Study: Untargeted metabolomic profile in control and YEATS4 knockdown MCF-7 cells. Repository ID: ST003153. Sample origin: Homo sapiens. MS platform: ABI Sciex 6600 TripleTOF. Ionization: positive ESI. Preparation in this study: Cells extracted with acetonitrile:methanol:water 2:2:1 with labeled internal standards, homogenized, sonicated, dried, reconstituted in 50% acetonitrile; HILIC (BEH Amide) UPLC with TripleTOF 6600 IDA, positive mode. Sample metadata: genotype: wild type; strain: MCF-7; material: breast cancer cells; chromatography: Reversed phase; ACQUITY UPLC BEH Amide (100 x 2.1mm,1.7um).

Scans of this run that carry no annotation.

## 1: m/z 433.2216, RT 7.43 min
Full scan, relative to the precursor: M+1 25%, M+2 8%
433.2184(999)
175.1263(468)
158.0981(393)
304.1739(355)
415.2151(199)
115.0906(149)
327.1771(149)
380.1739(149)
398.1882(149)
416.1922(149)
116.0772(99)
136.9340(99)
252.1048(99)
259.1035(99)
269.1297(99)
270.1243(99)
41.9140(50)
123.0625(50)
124.1375(50)
127.0512(50)
154.0599(50)
155.0540(50)
171.0365(50)
179.0856(50)
185.0645(50)
207.8578(50)
210.8734(50)
213.0874(50)
217.0858(50)
227.1049(50)
231.1146(50)
241.0863(50)
244.9884(50)
251.1217(50)
258.1227(50)
275.1458(50)

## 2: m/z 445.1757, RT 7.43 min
112.0548(999)
152.0587(789)
153.0637(622)
223.0966(373)
427.2281(249)
433.2301(249)
46.9760(125)
69.0610(125)
97.0298(125)
106.9942(125)
108.9422(125)
132.1434(125)
136.0720(125)
137.1742(125)
137.8582(125)
175.1263(125)
186.0179(125)
198.0857(125)
215.0881(125)
215.8204(125)
231.1040(125)
234.1498(125)
262.8382(125)
265.3001(125)
271.1092(125)
271.3198(125)
281.9147(125)
286.2090(125)
302.1893(125)
305.8822(125)
329.1552(125)
341.0222(125)
362.9165(125)
372.0953(125)
373.2266(125)
398.2022(125)

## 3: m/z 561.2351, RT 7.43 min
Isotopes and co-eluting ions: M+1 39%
318.1399(999)
250.0960(599)
298.1038(599)
102.9412(400)
136.0605(400)
202.1193(400)
389.1899(400)
543.3323(400)
46.0721(200)
101.0535(200)
102.0533(200)
124.8557(200)
127.8397(200)
138.0645(200)
143.0797(200)
147.0524(200)
171.0862(200)
182.0732(200)
185.0894(200)
195.0337(200)
220.1237(200)
220.2238(200)
254.3165(200)
264.1248(200)
310.9492(200)
346.7373(200)
356.8539(200)
357.0211(200)
362.4401(200)
362.7425(200)
381.0677(200)
394.2466(200)
399.1142(200)
401.8958(200)
407.2440(200)
420.1322(200)

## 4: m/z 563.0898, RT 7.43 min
70.0679(999)
129.1076(999)
556.2197(999)
56.0303(500)
86.0963(500)
87.1177(500)
170.7867(500)
183.1519(500)
184.0793(500)
195.8235(500)
214.0897(500)
243.1507(500)
245.0610(500)
246.0696(500)
266.0927(500)
277.0958(500)
318.1474(500)
320.1458(500)
322.2162(500)
342.1260(500)
344.1358(500)
348.0785(500)
349.1649(500)
354.2013(500)
355.2230(500)
363.2887(500)
372.3719(500)
373.1587(500)
393.0282(500)
408.0526(500)
414.1648(500)
419.2829(500)
421.4180(500)
430.2224(500)
439.2474(500)
464.9644(500)

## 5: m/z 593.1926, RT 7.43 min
593.1942(999)
224.0695(174)
289.0525(174)
317.0904(174)
78.0695(87)
86.0037(87)
93.9660(87)
111.8496(87)
148.0647(87)
186.0831(87)
198.1035(87)
206.0584(87)
219.8902(87)
287.0298(87)
302.2431(87)
305.0397(87)
306.9671(87)
309.3355(87)
316.9853(87)
335.0946(87)
348.0602(87)
371.0415(87)
386.1019(87)
392.0480(87)
411.2355(87)
418.1355(87)
431.2520(87)
442.0441(87)
444.0260(87)
446.1192(87)
464.3948(87)
473.2131(87)
486.5835(87)
518.4202(87)
525.6707(87)
532.1218(87)

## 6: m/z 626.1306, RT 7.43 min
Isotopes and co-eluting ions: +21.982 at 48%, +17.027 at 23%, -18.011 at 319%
593.2079(999)
155.0838(666)
177.0434(666)
348.0890(666)
508.4815(666)
515.0786(666)
92.0455(333)
97.0326(333)
131.1710(333)
152.0656(333)
204.0941(333)
205.0932(333)
207.0865(333)
209.9377(333)
254.8726(333)
257.0400(333)
284.0613(333)
288.1429(333)
306.0740(333)
308.1107(333)
316.0927(333)
337.1920(333)
344.1462(333)
346.0520(333)
350.1635(333)
356.9229(333)
363.0851(333)
364.9433(333)
387.1437(333)
390.2608(333)
391.0858(333)
399.3248(333)
415.0347(333)
429.1096(333)
430.0417(333)
435.0954(333)

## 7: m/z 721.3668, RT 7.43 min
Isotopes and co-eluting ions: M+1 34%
721.3665(999)
471.3012(219)
626.1747(146)
684.2872(146)
46.0759(73)
48.0211(73)
52.0139(73)
59.9848(73)
70.0667(73)
125.0898(73)
128.8571(73)
142.8579(73)
168.0465(73)
175.1114(73)
217.8029(73)
243.0740(73)
246.2284(73)
258.8683(73)
268.1784(73)
272.1167(73)
295.7137(73)
349.1360(73)
371.3745(73)
430.4644(73)
436.6769(73)
453.9512(73)
487.6784(73)
487.9671(73)
492.1422(73)
514.7278(73)
532.7055(73)
534.0590(73)
557.1913(73)
575.2524(73)
579.9811(73)
581.2374(73)

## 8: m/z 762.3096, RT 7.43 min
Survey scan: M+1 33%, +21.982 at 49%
309.1427(999)
204.0921(566)
126.0567(170)
186.0831(107)
274.1048(97)
292.1117(92)
366.1471(92)
106.0543(66)
291.1254(66)
471.2097(66)
657.2593(66)
53.0529(33)
138.0612(33)
144.0648(33)
168.0665(33)
184.0641(33)
213.0956(33)
231.1146(33)
273.1168(33)
308.1946(33)
310.1245(33)
358.0974(33)
453.1820(33)
454.1788(33)
721.3817(33)
154.0425(17)
188.8114(17)
197.0526(17)
209.1382(17)
225.9056(17)
239.1264(17)
251.9843(17)
393.9788(17)
399.1479(17)
404.1642(17)
505.0836(17)

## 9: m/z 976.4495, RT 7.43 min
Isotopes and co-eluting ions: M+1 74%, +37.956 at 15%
309.1402(999)
204.0981(749)
471.1975(500)
174.7991(250)
196.8297(250)
268.2566(250)
291.1206(250)
298.9731(250)
326.7324(250)
336.9056(250)
366.1363(250)
366.9973(250)
428.3472(250)
446.2142(250)
449.2504(250)
454.8529(250)
461.0634(250)
473.2314(250)
564.0827(250)
580.5634(250)
596.2720(250)
625.2642(250)
631.2985(250)
651.1270(250)
653.7079(250)
657.2737(250)
659.5889(250)
669.7192(250)
727.8886(250)
730.0476(250)
740.0570(250)
749.7112(250)
752.8815(250)
759.8928(250)
762.3626(250)
783.3622(250)

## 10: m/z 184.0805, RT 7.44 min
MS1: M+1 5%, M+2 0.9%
125.0049(999)
86.1002(944)
98.9860(492)
71.0749(257)
60.0828(111)
45.0344(87)
104.1094(84)
166.0720(47)
80.9756(43)
56.0503(41)
184.0793(31)
70.0655(20)
58.0651(15)

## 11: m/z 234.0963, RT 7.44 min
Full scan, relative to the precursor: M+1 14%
123.0578(999)
84.0470(133)
56.0493(103)
98.9874(59)
80.0526(49)
86.0989(47)
106.0297(44)
125.0065(39)
155.0750(27)
83.0373(24)
58.0672(24)
71.0749(22)
111.0484(19)
57.0331(15)
78.0322(12)
112.0444(12)

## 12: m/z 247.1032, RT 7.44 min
136.0671(999)
123.0594(77)
148.0698(63)
119.0378(57)
84.0482(54)
70.0667(30)
112.0429(30)
149.0737(30)
230.0753(30)
56.0493(24)
176.0648(24)
190.0842(18)
202.0773(18)
57.0342(12)
67.0185(12)
83.0412(12)
94.0436(12)
98.9902(12)
121.0843(12)
147.0762(12)
164.0569(12)
174.0844(12)
177.0751(12)
218.0726(12)

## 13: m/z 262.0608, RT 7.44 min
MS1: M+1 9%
184.9709(999)
86.0976(524)
158.9580(136)
71.0737(97)
202.9793(78)
60.0828(72)
136.0654(65)
244.0500(43)
166.9660(36)
262.0641(29)
142.0344(22)
166.0684(22)
44.0515(14)
70.0667(14)
78.9836(14)
84.0457(14)
104.1094(14)
140.9478(14)
144.0345(14)
161.9666(14)
176.9629(14)
182.0922(14)
234.0810(14)

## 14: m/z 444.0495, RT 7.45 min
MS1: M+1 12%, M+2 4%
152.0621(999)
184.9747(59)
97.0285(44)
70.0667(29)
71.0749(29)
86.0976(29)
110.0377(29)
135.0379(29)
264.1202(29)
346.0625(29)
373.2890(29)
46.9828(15)
73.0625(15)
101.0732(15)
112.0548(15)
129.1092(15)
132.0287(15)
137.8862(15)
158.0238(15)
162.0811(15)
163.8824(15)
166.0937(15)
179.1138(15)
184.0622(15)
184.8084(15)
202.0753(15)
202.9733(15)
228.0928(15)
244.0390(15)
246.1115(15)
251.1083(15)
256.1958(15)
262.0482(15)
271.0860(15)
282.9208(15)
327.9834(15)

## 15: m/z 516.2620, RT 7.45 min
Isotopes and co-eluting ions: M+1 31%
401.2283(999)
516.2593(867)
152.0639(269)
175.1262(269)
136.0704(179)
341.1883(179)
403.7404(179)
498.2562(179)
58.0897(90)
70.0714(90)
97.0312(90)
112.0979(90)
178.9088(90)
203.8954(90)
211.0755(90)
215.7461(90)
225.0383(90)
226.0915(90)
247.1090(90)
264.7053(90)
304.1592(90)
305.6758(90)
314.1542(90)
318.1699(90)
323.9440(90)
326.1636(90)
328.1463(90)
329.1756(90)
348.0759(90)
349.2541(90)
366.1443(90)
387.1907(90)
391.1747(90)
399.8613(90)
411.1785(90)
430.8114(90)

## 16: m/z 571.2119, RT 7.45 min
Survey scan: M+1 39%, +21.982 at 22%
295.1026(999)
259.0967(86)
516.2593(86)
396.1464(57)
69.9138(29)
92.9876(29)
105.9457(29)
110.0731(29)
136.0622(29)
158.0821(29)
179.0273(29)
209.1199(29)
216.2708(29)
223.0882(29)
241.0798(29)
243.1090(29)
268.0794(29)
269.1136(29)
285.0214(29)
292.8015(29)
293.2321(29)
359.7135(29)
401.2480(29)
422.0471(29)
422.6941(29)
432.1250(29)
434.1666(29)
456.2237(29)
465.3644(29)
483.2566(29)
486.2394(29)
488.1006(29)
496.3163(29)
509.0964(29)
514.7150(29)
524.7720(29)

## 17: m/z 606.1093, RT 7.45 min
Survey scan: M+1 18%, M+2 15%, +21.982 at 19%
152.0587(999)
444.0556(355)
248.0865(37)
295.1002(28)
97.0326(19)
257.9782(19)
346.0546(19)
548.1255(19)
562.2150(19)

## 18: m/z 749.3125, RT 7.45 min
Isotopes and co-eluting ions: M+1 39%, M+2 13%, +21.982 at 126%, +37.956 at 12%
204.0881(999)
528.2128(898)
152.0621(518)
444.0438(518)
366.1551(414)
168.0701(311)
651.1377(311)
138.0612(207)
386.0605(207)
587.2602(207)
694.9751(207)
731.3126(207)
84.0457(104)
144.1509(104)
180.0950(104)
185.9508(104)
186.0581(104)
191.0271(104)
219.9402(104)
231.9871(104)
248.0820(104)
252.1650(104)
270.9102(104)
288.7419(104)
317.2706(104)
348.1021(104)
378.1925(104)
399.0805(104)
510.3910(104)
522.4309(104)
526.1670(104)
528.0513(104)
540.1495(104)
544.1089(104)
546.0185(104)
563.8824(104)

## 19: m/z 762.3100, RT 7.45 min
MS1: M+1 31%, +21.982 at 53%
309.1427(999)
204.0941(332)
292.1093(157)
366.1497(126)
186.0811(113)
274.1071(87)
106.0528(74)
126.0630(74)
291.1181(59)
471.2005(59)
657.2665(59)
528.2064(30)
73.9493(15)
138.0529(15)
144.0598(15)
147.0694(15)
184.0622(15)
197.0466(15)
213.0956(15)
222.7462(15)
231.1125(15)
245.0587(15)
273.1122(15)
291.2309(15)
308.1945(15)
312.0231(15)
361.8410(15)
373.1750(15)
377.0837(15)
410.7768(15)
511.2582(15)
522.5562(15)
524.0865(15)
546.3470(15)
587.2499(15)
589.9948(15)

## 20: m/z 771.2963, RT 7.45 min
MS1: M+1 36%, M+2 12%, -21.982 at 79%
771.2979(999)
309.1402(264)
204.0941(58)
226.1253(58)
291.1349(58)
427.0160(58)
590.0596(58)
70.0726(29)
106.0456(29)
126.0599(29)
186.0850(29)
199.1433(29)
214.0917(29)
231.0975(29)
247.2151(29)
275.1808(29)
292.1141(29)
301.9304(29)
366.1578(29)
375.7232(29)
471.1883(29)
475.2145(29)
475.8857(29)
479.2271(29)
493.1871(29)
517.2337(29)
536.8492(29)
616.7922(29)
618.7589(29)
630.0737(29)
657.2196(29)
672.5954(29)
673.0438(29)
695.6459(29)
698.2838(29)
702.5313(29)

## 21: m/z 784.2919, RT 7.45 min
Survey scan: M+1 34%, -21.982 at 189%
784.2868(999)
493.1871(168)
771.3057(101)
740.3093(33)
70.0714(17)
117.1517(17)
123.9825(17)
132.1078(17)
154.0965(17)
213.1674(17)
216.9968(17)
225.0572(17)
266.1202(17)
276.6912(17)
313.1586(17)
322.0951(17)
343.9663(17)
356.0870(17)
373.1913(17)
412.2279(17)
429.8202(17)
431.2607(17)
491.9208(17)
492.7378(17)
509.0362(17)
546.0579(17)
553.2373(17)
560.8230(17)
564.0727(17)
565.1312(17)
590.2132(17)
600.3696(17)
601.8408(17)
637.8443(17)
653.7978(17)
656.0744(17)

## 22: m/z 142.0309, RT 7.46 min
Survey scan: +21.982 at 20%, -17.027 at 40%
44.0524(999)
69.0481(36)
42.0360(12)
80.9731(12)
97.0298(12)
132.0351(12)
43.0406(10)
46.9886(10)
48.0065(10)
48.9616(10)
53.0559(10)
53.9637(10)
56.0461(10)
57.0713(10)
58.0704(10)
59.9010(10)
61.9213(10)
67.0564(10)
68.0243(10)
69.9644(10)
71.0489(10)
72.0474(10)
72.9100(10)
73.9783(10)
77.0139(10)
80.0676(10)
81.9778(10)
85.0744(10)
89.0460(10)
96.0784(10)
98.0792(10)
101.9483(10)
106.1295(10)
106.8677(10)
108.0931(10)
112.8760(10)

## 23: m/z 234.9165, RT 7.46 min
124.0623(999)
123.0563(938)
84.0817(346)
56.0514(208)
70.0643(139)
80.0538(139)
85.0497(139)
112.0473(139)
136.9357(139)
171.0769(139)
41.0280(69)
43.0203(69)
45.0156(69)
54.0339(69)
57.0405(69)
71.9890(69)
78.0347(69)
79.0285(69)
81.0288(69)
83.0424(69)
88.0449(69)
96.0426(69)
102.0562(69)
107.0305(69)
113.0463(69)
114.0586(69)
119.0378(69)
120.0627(69)
121.0812(69)
129.1108(69)
132.0593(69)
143.0797(69)
156.0724(69)
174.0863(69)
177.9533(69)
193.9283(69)

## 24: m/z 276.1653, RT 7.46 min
84.0830(999)
58.0651(273)
130.0868(273)
136.9307(273)
44.0496(182)
86.0976(182)
124.0608(182)
147.1137(182)
156.0742(182)
167.1259(182)
82.0656(91)
91.1269(91)
96.9523(91)
99.0559(91)
101.0069(91)
110.0628(91)
113.0373(91)
113.9431(91)
116.0727(91)
118.9259(91)
123.0594(91)
132.0884(91)
136.0392(91)
137.9110(91)
143.0343(91)
153.0637(91)
177.1499(91)
179.9178(91)
180.9769(91)
182.9713(91)
185.9872(91)
195.0945(91)
201.2471(91)
208.0280(91)
210.1618(91)
213.1325(91)

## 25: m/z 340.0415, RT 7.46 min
262.9498(999)
131.0487(624)
130.0499(375)
181.0658(375)
70.0643(250)
85.0368(250)
86.1002(250)
104.1037(250)
123.0625(250)
136.9340(250)
155.0925(250)
184.0793(250)
185.0817(250)
199.0838(250)
236.9408(250)
322.0345(250)
72.0832(125)
80.0513(125)
83.0745(125)
84.0482(125)
88.0397(125)
107.9981(125)
110.0746(125)
111.0573(125)
112.0563(125)
113.0328(125)
125.0724(125)
127.0258(125)
136.0704(125)
145.0652(125)
152.0067(125)
154.0861(125)
156.0953(125)
164.8265(125)
178.9351(125)
182.0732(125)

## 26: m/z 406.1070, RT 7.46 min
181.0620(999)
331.0703(999)
58.0672(666)
70.0690(666)
135.0591(666)
184.0851(666)
199.0838(666)
233.0629(666)
262.9544(666)
313.0542(666)
46.0645(333)
98.8951(333)
123.0625(333)
125.1385(333)
142.0310(333)
153.0672(333)
156.0601(333)
185.0875(333)
194.1123(333)
212.1549(333)
223.0588(333)
229.7365(333)
251.7835(333)
253.7251(333)
256.1103(333)
257.0986(333)
290.0569(333)
303.0792(333)
326.2676(333)
342.3314(333)
388.1259(333)
261.8071(285)
265.0644(285)
266.9485(285)
299.2623(285)
300.0067(285)

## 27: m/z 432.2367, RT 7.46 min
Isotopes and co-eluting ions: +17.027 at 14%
432.2419(999)
260.0999(401)
312.1497(401)
317.1980(401)
70.0679(201)
84.0908(201)
107.9996(201)
124.9939(201)
125.0976(201)
136.0638(201)
142.0293(201)
152.0361(201)
153.0689(201)
173.1012(201)
184.0755(201)
189.0413(201)
199.0422(201)
206.9268(201)
215.1108(201)
232.1134(201)
249.1035(201)
250.9969(201)
277.1356(201)
301.8376(201)
307.3168(201)
315.0217(201)
329.0328(201)
333.9430(201)
345.1480(201)
348.8891(201)
351.3426(201)
366.3326(201)
374.6860(201)
376.8463(201)
386.1765(201)
387.2073(201)

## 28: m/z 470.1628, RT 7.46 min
84.0830(999)
386.1185(277)
208.0705(243)
238.0757(200)
179.0517(166)
256.0923(152)
274.1001(121)
97.0312(91)
226.0746(91)
269.0697(91)
128.0749(61)
136.0687(61)
170.0345(61)
180.0762(61)
220.0757(61)
223.0798(61)
245.0741(61)
247.0891(61)
283.0887(61)
291.0726(61)
295.0953(61)
311.0829(61)
337.2332(61)
341.0844(61)
359.0980(61)
398.1012(61)
416.1291(61)
432.2419(61)
434.1461(61)
70.0702(30)
162.0238(30)
176.0760(30)
187.0101(30)
192.0696(30)
243.0608(30)
244.1685(30)

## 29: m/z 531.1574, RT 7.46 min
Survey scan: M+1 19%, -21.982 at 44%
184.0812(999)
125.0064(61)
136.0704(61)
308.1082(61)
385.0146(61)
386.1212(61)
401.0453(61)
434.1285(61)
470.2979(61)
50.9782(30)
63.0957(30)
84.0830(30)
94.9480(30)
96.8652(30)
140.1048(30)
171.0788(30)
194.0888(30)
197.0585(30)
205.2583(30)
206.0301(30)
225.0910(30)
238.0757(30)
251.8303(30)
256.0901(30)
274.0536(30)
293.7281(30)
298.1111(30)
324.9236(30)
335.0097(30)
338.0182(30)
342.7502(30)
348.0706(30)
373.2103(30)
397.4145(30)
407.6751(30)
432.9610(30)

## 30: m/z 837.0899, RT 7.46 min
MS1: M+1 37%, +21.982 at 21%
348.0811(999)
837.0952(663)
72.0820(156)
136.0687(156)
490.0119(156)
674.8826(156)
684.0372(156)
71.8781(78)
94.9069(78)
184.0889(78)
187.0889(78)
193.2029(78)
206.0927(78)
249.0725(78)
250.1160(78)
284.2627(78)
339.8086(78)
371.1741(78)
381.3914(78)
388.8849(78)
403.8251(78)
410.0309(78)
449.7151(78)
460.8340(78)
493.6617(78)
515.0370(78)
531.3051(78)
586.0347(78)
587.7780(78)
595.3697(78)
625.9672(78)
627.9835(78)
653.1583(78)
656.2544(78)
660.3687(78)
663.7280(78)

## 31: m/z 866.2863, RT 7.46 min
188.0744(999)
348.0863(999)
837.0952(999)
837.4083(999)
58.9832(500)
144.9416(500)
274.0862(500)
303.9043(500)
309.1501(500)
327.2304(500)
328.9767(500)
342.6929(500)
360.0707(500)
412.0824(500)
413.1100(500)
455.1257(500)
469.2105(500)
666.9833(500)
671.3276(500)
676.0112(500)
686.6825(500)
712.0246(500)
750.7813(500)
761.2571(500)
780.1086(500)
831.4650(500)
848.2079(500)
854.6214(500)
627.6736(428)
628.0645(428)
629.6117(428)
630.1301(428)
630.6559(428)
632.0013(428)
632.3582(428)
636.2800(428)

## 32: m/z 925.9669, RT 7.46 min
136.0802(999)
432.2244(666)
614.3027(666)
837.2050(666)
866.4368(666)
175.0481(333)
177.0770(333)
188.9176(333)
204.0861(333)
251.8839(333)
270.2744(333)
332.1528(333)
357.9484(333)
361.2023(333)
388.4167(333)
403.1815(333)
410.7426(333)
416.2065(333)
429.2115(333)
455.7135(333)
458.2100(333)
661.9261(333)
690.1265(333)
698.6589(333)
699.2757(333)
706.3621(333)
719.3786(333)
723.3533(333)
726.9220(333)
733.3663(333)
734.6951(333)
758.7426(333)
767.3570(333)
785.2868(333)
785.4128(333)
810.4379(333)

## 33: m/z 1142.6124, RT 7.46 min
1142.6229(999)
1098.3250(500)
70.0620(250)
145.9976(250)
152.0344(250)
158.9243(250)
160.0354(250)
284.0969(250)
354.9475(250)
506.1707(250)
521.8369(250)
570.9359(250)
577.0098(250)
604.6644(250)
626.3118(250)
654.5526(250)
664.2603(250)
676.3182(250)
679.6005(250)
697.8123(250)
730.0286(250)
782.8863(250)
796.1901(250)
818.3066(250)
831.8905(250)
865.2624(250)
869.4054(250)
895.7076(250)
912.5004(250)
924.9644(250)
925.7382(250)
925.8964(250)
926.1744(250)
926.4139(250)
959.3651(250)
968.0733(250)

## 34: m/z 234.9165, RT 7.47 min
123.0592(999)
124.0637(714)
84.0455(431)
56.0513(223)
136.9338(223)
78.0383(149)
79.0434(149)
80.0537(149)
85.0574(149)
88.0435(149)
101.0703(149)
102.0560(149)
174.0860(149)
176.7814(149)
41.0406(74)
57.0564(74)
59.0631(74)
67.0552(74)
69.0340(74)
70.0654(74)
71.0511(74)
81.0539(74)
82.0668(74)
83.0398(74)
86.1027(74)
110.0759(74)
111.0468(74)
112.0397(74)
118.9227(74)
148.1141(74)
155.0695(74)
156.0459(74)
163.0700(74)
217.1062(74)
43.9572(64)
173.8988(64)

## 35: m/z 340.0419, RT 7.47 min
262.9540(999)
123.0592(521)
86.0974(381)
70.0654(305)
131.0517(305)
112.0546(229)
155.0853(229)
181.0712(229)
322.0290(229)
76.0401(153)
84.0468(153)
97.0297(153)
98.9886(153)
130.0545(153)
136.0685(153)
184.0829(153)
193.0288(153)
199.0736(153)
218.9240(153)
236.9340(153)
280.9665(153)
47.0752(76)
113.9804(76)
116.8505(76)
127.0510(76)
129.1074(76)
135.0851(76)
136.9355(76)
138.0561(76)
145.0616(76)
156.0617(76)
174.0972(76)
178.9405(76)
182.0673(76)
184.9668(76)
202.0211(76)

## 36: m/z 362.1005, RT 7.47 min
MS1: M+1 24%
150.0789(999)
147.0862(193)
86.0961(96)
159.8521(96)
262.9518(96)
285.0044(96)
40.0011(48)
74.9302(48)
81.8734(48)
84.0468(48)
96.0355(48)
124.9811(48)
129.1042(48)
130.0321(48)
145.9838(48)
151.0723(48)
152.0325(48)
179.8535(48)
184.0791(48)
196.0041(48)
218.1760(48)
221.0606(48)
224.2796(48)
234.2420(48)
238.7937(48)
246.0296(48)
247.1065(48)
247.9887(48)
255.2044(48)
262.2458(48)
263.2162(48)
263.9303(48)
264.7506(48)
271.1227(48)
296.0904(48)
314.8915(48)

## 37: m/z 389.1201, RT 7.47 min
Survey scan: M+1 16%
152.0585(999)
122.0728(324)
268.0514(113)
129.0580(85)
150.0841(85)
170.0745(85)
250.0334(85)
70.0654(57)
81.0451(57)
130.0609(57)
148.9722(57)
286.9128(57)
58.9940(28)
72.9099(28)
82.0069(28)
97.0076(28)
106.9286(28)
111.0483(28)
117.1044(28)
118.1240(28)
122.8582(28)
125.9177(28)
127.0478(28)
136.0800(28)
146.9857(28)
151.8956(28)
156.0511(28)
164.0819(28)
166.8623(28)
168.0572(28)
201.0814(28)
216.1175(28)
225.0928(28)
226.0257(28)
229.1316(28)
238.1296(28)

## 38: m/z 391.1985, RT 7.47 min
149.0288(999)
71.0867(357)
129.1074(268)
152.0550(268)
122.0712(179)
130.0914(179)
147.1101(179)
154.0544(179)
268.0583(179)
319.9116(179)
373.1853(179)
57.0712(89)
84.0868(89)
88.0382(89)
113.1373(89)
115.0829(89)
136.0210(89)
163.0789(89)
167.0330(89)
168.9401(89)
169.0680(89)
170.0617(89)
171.8533(89)
181.0731(89)
187.0791(89)
187.8372(89)
197.0681(89)
199.0756(89)
201.0953(89)
207.9871(89)
209.0993(89)
210.0841(89)
227.0664(89)
256.0110(89)
256.9180(89)
257.7882(89)

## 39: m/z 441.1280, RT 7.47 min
361.0923(999)
179.0533(897)
273.1164(897)
225.0907(717)
122.0728(538)
81.0362(359)
130.0529(359)
136.0620(359)
208.0723(359)
209.1013(359)
238.0797(359)
255.1101(359)
291.1297(359)
343.0802(359)
72.8835(179)
73.0264(179)
76.0205(179)
84.0455(179)
86.1001(179)
134.0287(179)
142.0509(179)
151.0826(179)
160.1720(179)
162.0307(179)
164.0747(179)
170.0324(179)
177.0375(179)
188.2014(179)
193.1069(179)
194.0337(179)
196.1576(179)
199.0597(179)
211.1773(179)
224.0040(179)
228.0755(179)
231.0545(179)

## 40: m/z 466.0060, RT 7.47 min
142.0291(999)
368.0341(999)
206.0581(666)
216.8971(666)
346.1823(666)
361.0896(666)
44.0495(333)
64.0312(333)
70.0395(333)
89.9500(333)
97.0311(333)
117.0527(333)
136.0636(333)
138.8896(333)
184.0238(333)
201.0495(333)
213.0891(333)
216.0349(333)
226.8293(333)
250.1045(333)
262.1342(333)
264.2569(333)
273.1164(333)
301.3295(333)
304.2911(333)
319.7206(333)
323.0588(333)
340.3005(333)
343.0672(333)
351.9561(333)
359.3372(333)
375.9542(333)
387.1985(333)
396.6887(333)
419.4665(333)
441.0069(333)
